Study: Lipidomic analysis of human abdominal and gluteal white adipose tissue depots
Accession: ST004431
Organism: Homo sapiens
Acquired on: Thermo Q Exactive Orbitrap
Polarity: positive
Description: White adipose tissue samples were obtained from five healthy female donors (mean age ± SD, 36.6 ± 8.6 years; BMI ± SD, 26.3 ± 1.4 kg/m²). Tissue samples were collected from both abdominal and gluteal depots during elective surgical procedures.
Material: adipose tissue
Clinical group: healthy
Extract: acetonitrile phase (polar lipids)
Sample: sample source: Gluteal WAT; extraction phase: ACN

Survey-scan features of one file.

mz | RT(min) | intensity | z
439.8168 | 5.86 | 6.4e4 | -
478.3375 | 5.86 | 6.1e4 | -
904.6949 | 5.90 | 3.5e5 | 1
412.3065 | 5.90 | 2.5e5 | 2
823.6046 | 5.90 | 2.5e5 | -
829.6180 | 5.90 | 2.3e5 | 1
392.3740 | 5.90 | 1.7e5 | -
824.6628 | 5.90 | 1.5e5 | -
492.8854 | 5.90 | 1.3e5 | -
479.1795 | 5.90 | 1.1e5 | -
610.5422 | 5.90 | 6.8e4 | -
334.8763 | 5.90 | 6.0e4 | -
860.6685 | 5.94 | 4.1e5 | 1
298.3110 | 5.94 | 1.9e5 | -
375.3475 | 5.94 | 9.8e4 | -
481.2853 | 5.99 | 4.2e5 | 1
397.3197 | 5.99 | 2.0e5 | -
324.2175 | 5.99 | 1.5e5 | -
816.6420 | 6.03 | 3.8e5 | 1
485.3614 | 6.03 | 3.3e5 | -
478.1792 | 6.03 | 2.7e5 | -
419.3322 | 6.03 | 1.4e5 | -
414.8683 | 6.03 | 7.0e4 | -
427.2827 | 6.03 | 6.9e4 | -
560.8734 | 6.03 | 6.6e4 | -
317.1156 | 6.03 | 5.9e4 | -
490.3463 | 6.08 | 8.6e4 | -
480.1759 | 6.08 | 6.1e4 | -
772.6161 | 6.12 | 4.1e5 | 1
497.2593 | 6.12 | 1.2e5 | -
376.2705 | 6.12 | 5.3e4 | -
538.1461 | 6.17 | 8.5e4 | -
872.7734 | 6.17 | 8.2e4 | -
553.8964 | 6.17 | 6.9e4 | -
584.3815 | 6.17 | 5.9e4 | -
644.4952 | 6.17 | 5.1e4 | -
314.2778 | 6.21 | 6.1e4 | -
728.5895 | 6.26 | 3.8e5 | 1
376.3154 | 6.30 | 4.6e5 | 2
707.5951 | 6.30 | 3.6e5 | 1
